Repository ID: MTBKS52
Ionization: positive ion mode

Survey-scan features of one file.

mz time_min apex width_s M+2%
111.515 8.98 1.7e1 5 -
263.263 8.98 3.0e0 5 -
114.974 8.99 1.5e1 3 -
115.966 9.00 2.5e1 3 -
147.975 9.00 6.1e0 6 -
141.966 9.01 7.3e1 8 -
113.019 9.01 1.2e1 3 -
158.019 9.01 6.1e0 8 -
130.971 9.03 7.1e1 13 -
100.510 9.06 3.0e1 6 -
167.975 9.06 6.1e0 6 -
100.018 9.06 6.1e0 4 -
110.019 9.07 3.4e1 9 -
154.994 9.07 2.6e1 6 -
419.227 9.07 7.8e1 5 -
112.968 9.08 1.5e1 6 -
156.985 9.08 1.5e1 6 -
102.089 9.08 1.0e1 6 -
172.000 9.09 1.7e1 5 -
251.022 9.09 8.5e0 4 -
247.009 9.10 1.2e1 4 -
262.875 9.11 5.1e0 4 -
101.070 9.12 1.0e1 8 -
425.143 9.12 6.8e1 6 -
440.076 9.12 2.1e1 8 -
500.185 9.12 4.1e0 5 -
147.065 9.13 2.7e1 8 -
112.522 9.13 1.3e1 4 -
486.104 9.14 8.5e1 6 -
366.050 9.14 3.3e1 8 -
100.012 9.14 8.1e0 10 -
149.025 9.14 5.8e0 7 -
110.016 9.15 2.7e1 5 -
410.173 9.16 1.0e2 5 -
141.969 9.16 8.1e1 7 -
129.054 9.16 1.4e1 6 -
155.972 9.17 8.3e0 4 -
127.042 9.18 1.8e1 4 -
149.963 9.18 6.1e0 4 -
434.226 9.18 1.2e1 3 -
172.982 9.18 1.1e1 5 -
110.020 9.19 3.9e1 5 -
419.238 9.20 7.9e1 4 -
141.965 9.21 7.8e1 8 -
114.975 9.23 1.0e1 5 -
110.520 9.23 7.1e0 2 -
282.902 9.23 5.1e0 4 -
153.990 9.23 6.1e0 3 -
115.968 9.24 2.8e1 9 -
112.520 9.25 1.8e1 9 -
301.924 9.25 5.1e0 5 -
128.954 9.27 8.0e1 5 -
130.970 9.27 7.5e1 10 -
112.017 9.27 6.8e1 30 -
304.885 9.27 6.1e0 4 -
113.025 9.28 9.1e0 4 -
111.980 9.29 2.8e1 3 -
112.963 9.29 2.0e1 5 -
137.991 9.32 7.6e0 5 -
157.038 9.33 5.1e0 5 -
282.907 9.33 4.7e0 5 -
125.967 9.34 6.1e0 4 -
168.000 9.34 4.1e0 3 -
141.961 9.35 7.0e1 5 -
100.509 9.35 3.1e1 21 -
101.502 9.36 6.1e0 6 -
288.298 9.37 2.0e1 6 -
115.965 9.39 2.9e1 15 -
333.191 9.39 8.1e0 4 -
165.997 9.40 6.1e0 5 -
102.089 9.41 5.1e0 6 -
110.019 9.42 3.6e1 12 -
112.974 9.43 1.0e1 4 -
142.989 9.43 8.1e0 5 -
171.143 9.45 5.1e0 5 -
171.999 9.45 1.7e1 6 -
113.012 9.45 1.2e1 7 -
176.970 9.45 8.1e0 4 -
144.988 9.46 9.1e0 9 -
112.949 9.46 8.1e0 5 -
139.005 9.46 8.1e0 5 -
111.521 9.47 2.6e1 24 -
327.014 9.47 1.0e1 4 -
100.013 9.48 8.1e0 6 -
112.019 9.49 7.0e1 6 -
142.993 9.50 1.1e1 6 -
112.015 9.50 8.3e1 7 -
143.966 9.50 3.3e1 5 -
186.968 9.51 6.6e1 4 -
1462.384 9.51 4.1e0 4 -
449.276 9.53 5.5e1 11 -
109.103 9.53 3.0e0 5 -
485.288 9.54 4.7e1 3 -
486.302 9.54 9.1e0 6 -
113.967 9.55 8.7e1 111 -
154.016 9.57 5.1e0 5 -
141.963 9.60 7.0e1 4 -
153.983 9.60 8.1e0 4 -
186.967 9.61 5.8e1 3 -
139.988 9.61 3.0e1 5 -
313.895 9.61 5.1e0 4 -
100.506 9.62 2.4e1 4 -
293.217 9.62 2.0e1 5 -
1461.511 9.63 9.1e0 4 -
339.273 9.65 9.1e0 7 -
157.989 9.65 5.1e0 6 -
130.968 9.68 7.3e1 10 -
467.282 9.68 6.6e1 10 -
164.002 9.68 9.1e0 7 -
1705.185 9.68 8.1e0 5 -
137.993 9.70 9.2e0 3 -
184.982 9.71 2.4e1 3 -
103.959 9.71 4.1e0 5 -
301.910 9.72 3.0e0 5 -
450.270 9.72 1.3e1 5 -
507.259 9.73 1.6e1 2 -
114.077 9.74 1.2e1 6 -
140.975 9.74 1.2e1 4 -
158.005 9.74 8.1e0 5 -
102.092 9.74 7.1e0 10 -
140.998 9.75 2.1e1 4 -
201.006 9.75 1.0e1 6 -
110.518 9.75 6.8e0 5 -
110.018 9.76 3.5e1 13 -
486.288 9.76 1.1e1 5 -
186.949 9.78 3.9e1 4 -
113.020 9.78 1.5e1 9 -
112.516 9.78 1.1e1 4 -
102.034 9.78 4.1e0 6 -
186.966 9.79 5.8e1 6 -
199.980 9.79 5.7e0 5 -
110.022 9.80 4.2e1 6 -
169.987 9.80 2.0e1 6 -
141.967 9.81 8.9e1 15 -
100.512 9.82 3.3e1 3 -
112.522 9.83 1.7e1 4 -
130.971 9.83 7.4e1 9 -
139.993 9.83 3.7e1 7 -
182.977 9.84 2.7e1 4 -
117.964 9.84 1.3e1 8 -
113.015 9.86 1.5e1 5 -
114.021 9.86 5.1e0 3 -
101.067 9.87 1.2e1 5 -
953.687 9.88 8.1e0 3 -
562.299 9.89 6.1e0 4 -
143.960 9.89 2.3e1 4 -
114.078 9.89 8.1e0 5 -
105.036 9.89 4.1e0 4 -
141.963 9.90 6.7e1 3 -
110.021 9.90 3.9e1 4 -
137.984 9.90 9.6e0 4 -
596.327 9.90 8.1e0 4 -
139.989 9.91 3.4e1 6 -
102.031 9.91 1.0e1 6 -
186.962 9.92 6.0e1 5 -
128.955 9.93 7.1e1 58 -
154.992 9.93 2.7e1 6 -
944.342 9.93 7.1e0 5 -
143.966 9.94 3.0e1 5 -
339.293 9.94 1.4e1 4 -
275.196 9.94 1.1e1 5 -
111.522 9.95 2.9e1 34 -
114.968 9.95 1.7e1 5 -
141.965 9.96 8.5e1 6 -
256.907 9.96 5.1e0 5 -
101.072 9.97 1.3e1 5 -
101.508 9.97 9.1e0 3 -
110.521 9.97 6.1e0 5 -
295.261 9.97 4.1e0 4 -
101.008 9.98 9.1e0 4 -
241.895 9.99 3.0e1 4 -
172.001 10.00 1.6e1 5 -
100.015 10.00 7.1e0 6 -
110.020 10.00 3.9e1 4 -
117.964 10.01 1.7e1 3 -
100.508 10.02 3.5e1 11 -
139.988 10.02 3.1e1 7 -
115.967 10.02 3.0e1 8 -
159.967 10.03 1.6e1 6 -
113.013 10.03 1.5e1 4 -
147.960 10.03 1.1e1 4 -
119.084 10.03 1.0e1 3 -
274.880 10.03 6.1e0 4 -
124.959 10.05 8.2e0 4 -
337.247 10.06 7.5e1 3 -
130.969 10.06 6.2e1 12 -
110.524 10.06 7.1e0 6 -
146.979 10.07 4.1e0 4 -
137.989 10.08 8.1e0 4 -
186.965 10.09 6.4e1 3 -
125.964 10.09 9.1e0 3 -
102.091 10.09 7.1e0 9 -
153.029 10.09 3.0e0 3 -
100.509 10.11 3.2e1 9 -
258.918 10.11 1.5e1 4 -
102.106 10.11 5.1e0 7 -
163.994 10.12 7.1e0 4 -
112.954 10.14 1.4e1 3 -
100.010 10.15 1.1e1 3 -
114.015 10.15 3.8e0 6 -
